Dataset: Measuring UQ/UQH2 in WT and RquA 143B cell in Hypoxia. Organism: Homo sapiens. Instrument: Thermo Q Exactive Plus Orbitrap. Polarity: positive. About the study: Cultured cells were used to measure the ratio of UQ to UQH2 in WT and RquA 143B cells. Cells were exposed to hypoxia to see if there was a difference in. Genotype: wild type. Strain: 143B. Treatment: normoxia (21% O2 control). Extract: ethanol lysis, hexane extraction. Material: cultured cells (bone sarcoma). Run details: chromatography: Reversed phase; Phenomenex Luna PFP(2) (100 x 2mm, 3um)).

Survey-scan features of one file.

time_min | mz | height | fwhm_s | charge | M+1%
1.92 | 788.047 | 7.9e4 | 14 | - | -
1.92 | 738.565 | 5.0e4 | 4 | - | -
1.92 | 614.621 | 4.4e4 | 1 | - | -
1.93 | 790.554 | 1.1e5 | 1 | - | -
1.93 | 800.542 | 8.7e4 | 22 | - | -
1.93 | 864.514 | 4.5e4 | 4 | - | -
1.93 | 845.534 | 5.6e4 | 5 | - | -
1.93 | 886.521 | 8.2e4 | 13 | - | -
1.93 | 862.495 | 5.6e4 | 1 | - | -
1.94 | 838.640 | 5.5e4 | 2 | - | -
1.94 | 801.554 | 5.2e4 | 14 | - | -
1.94 | 784.043 | 4.1e4 | 6 | - | -
1.95 | 790.544 | 9.2e4 | 4 | - | -
1.95 | 863.498 | 6.4e4 | 5 | - | -
1.95 | 738.567 | 5.1e4 | 4 | - | -
1.95 | 805.560 | 4.8e4 | 8 | - | -
1.95 | 822.599 | 5.3e4 | 7 | - | -
1.95 | 888.546 | 5.0e4 | 8 | - | -
1.95 | 738.557 | 5.3e4 | 1 | - | -
1.96 | 787.304 | 5.1e4 | 2 | - | -
1.96 | 798.591 | 1.4e5 | 1 | - | -
1.96 | 781.044 | 4.1e4 | 3 | - | -
1.96 | 862.492 | 6.0e4 | 2 | - | -
1.96 | 767.045 | 4.9e4 | 7 | - | -
1.96 | 864.511 | 4.1e4 | 1 | - | -
1.97 | 787.372 | 4.9e4 | 1 | - | -
1.97 | 760.136 | 4.1e4 | 4 | - | -
1.97 | 838.639 | 6.0e4 | 2 | - | -
1.98 | 789.048 | 6.4e4 | 6 | - | -
1.98 | 822.614 | 4.9e4 | 2 | - | -
1.99 | 765.565 | 6.1e4 | 2 | - | -
1.99 | 830.561 | 4.3e4 | 6 | - | -
1.99 | 760.957 | 7.0e4 | 6 | - | -
1.99 | 760.055 | 4.3e4 | 6 | - | -
1.99 | 734.843 | 5.4e4 | 2 | - | -
2.00 | 889.554 | 4.8e4 | 7 | - | -
2.00 | 790.547 | 1.0e5 | 3 | - | -
2.00 | 822.611 | 4.4e4 | 1 | - | -
2.00 | 803.544 | 4.4e4 | 4 | - | -
2.00 | 774.536 | 1.0e5 | 19 | - | -
2.00 | 780.050 | 1.0e5 | 19 | - | -
2.00 | 802.559 | 6.0e4 | 6 | - | -
2.00 | 772.064 | 8.4e4 | 12 | - | -
2.00 | 863.516 | 4.5e4 | 1 | - | -
2.01 | 852.498 | 4.1e4 | 6 | - | -
2.01 | 741.544 | 6.6e4 | 4 | - | -
2.01 | 862.639 | 4.1e4 | 3 | - | -
2.01 | 830.554 | 4.0e4 | 1 | - | -
2.01 | 861.497 | 9.4e4 | 16 | - | -
2.01 | 804.561 | 6.4e4 | 14 | - | -
2.01 | 864.522 | 4.4e4 | 7 | - | -
2.02 | 848.566 | 4.6e4 | 2 | - | -
2.02 | 751.551 | 7.0e4 | 3 | - | -
2.02 | 793.061 | 7.0e4 | 11 | - | -
2.02 | 785.073 | 5.7e4 | 6 | - | -
2.02 | 817.561 | 4.9e4 | 37 | - | -
2.02 | 776.044 | 4.2e4 | 12 | - | -
2.02 | 838.642 | 7.1e4 | 1 | - | -
2.02 | 605.539 | 6.2e4 | 1 | - | -
2.02 | 814.545 | 4.1e4 | 4 | 1 | 62
2.03 | 791.536 | 6.9e4 | 1 | - | -
2.03 | 790.548 | 9.0e4 | 2 | - | -
2.03 | 787.371 | 4.4e4 | 2 | - | -
2.03 | 854.568 | 4.3e4 | 5 | - | -
2.03 | 802.555 | 6.9e4 | 5 | - | -
2.03 | 797.587 | 9.2e4 | 7 | - | -
2.04 | 844.536 | 1.2e5 | 23 | 1 | 59
2.04 | 848.566 | 5.2e4 | 1 | - | -
2.04 | 767.046 | 5.0e4 | 4 | - | -
2.04 | 824.587 | 4.8e4 | 1 | - | -
2.04 | 765.557 | 7.9e4 | 8 | - | -
2.04 | 725.537 | 7.2e4 | 27 | - | -
2.04 | 870.550 | 6.0e4 | 9 | 1 | 60
2.04 | 775.038 | 4.4e4 | 13 | - | -
2.04 | 799.553 | 4.9e4 | 1 | - | -
2.04 | 741.550 | 7.0e4 | 4 | - | -
2.04 | 759.050 | 4.8e4 | 13 | - | -
2.05 | 775.541 | 8.5e4 | 22 | - | -
2.05 | 838.618 | 5.4e4 | 1 | - | -
2.05 | 760.054 | 4.4e4 | 2 | - | -
2.05 | 830.564 | 4.2e4 | 1 | - | -
2.05 | 824.563 | 4.8e4 | 1 | - | -
2.05 | 614.623 | 4.5e4 | 2 | - | -
2.05 | 856.579 | 4.2e4 | 4 | - | -
2.05 | 760.957 | 7.6e4 | 1 | - | -
2.06 | 805.561 | 4.8e4 | 8 | - | -
2.06 | 791.546 | 6.8e4 | 2 | - | -
2.06 | 734.354 | 6.6e4 | 17 | - | -
2.06 | 822.610 | 5.1e4 | 3 | - | -
2.07 | 605.544 | 7.2e4 | 22 | - | -
2.07 | 658.615 | 5.6e4 | 1 | - | -
2.07 | 824.582 | 5.0e4 | 1 | - | -
2.07 | 760.136 | 4.2e4 | 1 | - | -
2.07 | 751.556 | 7.0e4 | 1 | - | -
2.07 | 685.438 | 4.4e4 | 2 | - | -
2.08 | 728.544 | 1.2e5 | 14 | - | -
2.08 | 749.572 | 4.7e4 | 6 | - | -
2.08 | 762.484 | 4.4e4 | 2 | - | -
2.08 | 861.513 | 5.7e4 | 1 | - | -
2.08 | 791.542 | 5.8e4 | 1 | - | -
2.08 | 765.568 | 5.6e4 | 2 | - | -
2.09 | 798.598 | 1.3e5 | 1 | - | -
2.09 | 657.551 | 9.5e4 | 2 | - | -
2.09 | 787.491 | 8.4e4 | 2 | - | -
2.09 | 838.613 | 6.1e4 | 2 | - | -
2.10 | 658.622 | 1.5e5 | 2 | - | -
2.10 | 751.550 | 7.4e4 | 5 | - | -
2.10 | 838.637 | 6.8e4 | 4 | - | -
2.10 | 805.551 | 4.2e4 | 2 | - | -
2.10 | 741.555 | 6.1e4 | 1 | - | -
2.10 | 787.372 | 5.0e4 | 3 | - | -
2.10 | 790.555 | 1.1e5 | 2 | 1 | 61
2.10 | 681.583 | 6.8e4 | 2 | - | -
2.10 | 886.516 | 7.0e4 | 1 | - | -
2.10 | 659.621 | 6.7e4 | 2 | - | -
2.10 | 614.625 | 4.4e4 | 2 | - | -
2.11 | 861.493 | 6.4e4 | 1 | - | -
2.11 | 791.542 | 7.2e4 | 1 | - | -
2.11 | 801.552 | 4.3e4 | 1 | - | -
2.11 | 906.605 | 4.3e4 | 6 | - | -
2.11 | 787.490 | 8.8e4 | 5 | - | -
2.11 | 741.549 | 6.9e4 | 1 | - | -
2.11 | 729.546 | 6.1e4 | 3 | - | -
2.11 | 765.546 | 6.2e4 | 1 | - | -
2.12 | 787.302 | 5.3e4 | 15 | - | -
2.12 | 824.582 | 5.1e4 | 2 | - | -
2.12 | 822.610 | 4.7e4 | 1 | - | -
2.12 | 758.224 | 4.1e4 | 3 | - | -
2.12 | 819.611 | 8.2e4 | 38 | - | -
2.12 | 798.574 | 1.4e5 | 10 | - | -
2.12 | 863.510 | 4.3e4 | 2 | - | -
2.13 | 876.557 | 4.7e4 | 1 | - | -
2.13 | 796.069 | 4.6e4 | 1 | - | -
2.13 | 772.065 | 6.2e4 | 19 | - | -
2.13 | 814.551 | 4.4e4 | 22 | - | -
2.13 | 785.074 | 4.4e4 | 4 | - | -
2.13 | 845.537 | 6.4e4 | 11 | - | -
2.13 | 822.594 | 5.2e4 | 2 | - | -
2.14 | 790.558 | 9.3e4 | 1 | - | -
2.14 | 797.594 | 7.2e4 | 1 | - | -
2.14 | 886.526 | 6.3e4 | 32 | - | -
2.14 | 734.354 | 5.1e4 | 1 | - | -
2.14 | 864.528 | 4.1e4 | 1 | - | -
2.14 | 863.515 | 4.6e4 | 5 | - | -
2.14 | 786.368 | 1.3e5 | 59 | 1 | 45
2.14 | 801.052 | 5.2e4 | 25 | - | -
2.15 | 804.559 | 6.6e4 | 7 | - | -
2.15 | 738.568 | 5.2e4 | 2 | - | -
2.15 | 889.563 | 4.2e4 | 8 | - | -
2.15 | 760.957 | 6.6e4 | 1 | - | -
2.16 | 654.557 | 4.7e4 | 14 | - | -
2.16 | 822.611 | 4.7e4 | 1 | - | -
2.16 | 790.552 | 9.5e4 | 1 | - | -
2.16 | 765.566 | 6.1e4 | 2 | - | -
2.16 | 701.412 | 4.7e4 | 2 | - | -
2.16 | 685.437 | 4.7e4 | 1 | - | -
2.16 | 888.553 | 4.1e4 | 3 | - | -
2.17 | 788.047 | 5.4e4 | 6 | - | -
2.17 | 738.556 | 4.9e4 | 2 | - | -
2.17 | 760.056 | 4.2e4 | 5 | - | -
2.17 | 861.495 | 6.8e4 | 5 | - | -
2.17 | 734.354 | 5.7e4 | 2 | - | -
2.18 | 789.037 | 4.9e4 | 1 | - | -
2.18 | 870.553 | 5.5e4 | 2 | - | -
2.19 | 790.543 | 8.2e4 | 1 | - | -
2.19 | 743.570 | 5.4e4 | 6 | - | -
2.19 | 797.594 | 7.8e4 | 3 | - | -
2.19 | 785.067 | 4.7e4 | 1 | - | -
2.19 | 787.371 | 4.8e4 | 2 | - | -
2.20 | 805.559 | 5.1e4 | 8 | - | -
2.20 | 765.560 | 6.8e4 | 4 | - | -
2.20 | 802.559 | 6.1e4 | 6 | - | -
2.20 | 751.550 | 6.7e4 | 10 | - | -
2.20 | 822.594 | 4.7e4 | 2 | - | -
2.21 | 787.490 | 7.7e4 | 1 | - | -
2.21 | 824.588 | 5.2e4 | 2 | - | -
2.21 | 887.549 | 5.9e4 | 8 | - | -
2.21 | 760.957 | 7.5e4 | 1 | - | -
2.22 | 798.575 | 1.3e5 | 2 | - | -
2.22 | 741.542 | 7.0e4 | 1 | - | -
2.23 | 674.460 | 1.6e5 | 4 | - | -
2.24 | 791.554 | 7.2e4 | 5 | - | -
2.24 | 838.608 | 4.9e4 | 1 | - | -
2.24 | 675.463 | 7.2e4 | 4 | - | -
2.25 | 761.819 | 7.8e4 | 4 | - | -
2.25 | 829.556 | 6.8e4 | 28 | - | -
2.25 | 854.578 | 7.4e4 | 3 | - | -
2.25 | 701.408 | 9.8e4 | 1 | - | -
2.25 | 601.521 | 9.5e4 | 1 | - | -
2.25 | 614.623 | 5.3e4 | 1 | - | -
2.25 | 760.957 | 7.5e4 | 2 | - | -
2.26 | 749.576 | 4.8e4 | 6 | - | -
2.26 | 786.902 | 8.4e4 | 2 | - | -
2.26 | 824.555 | 6.3e4 | 1 | - | -
2.26 | 822.608 | 5.1e4 | 1 | - | -
2.26 | 848.563 | 4.4e4 | 1 | - | -
2.26 | 889.561 | 4.0e4 | 7 | - | -
2.26 | 861.514 | 4.8e4 | 6 | - | -
2.27 | 838.638 | 6.6e4 | 1 | - | -
2.27 | 798.590 | 1.3e5 | 1 | - | -
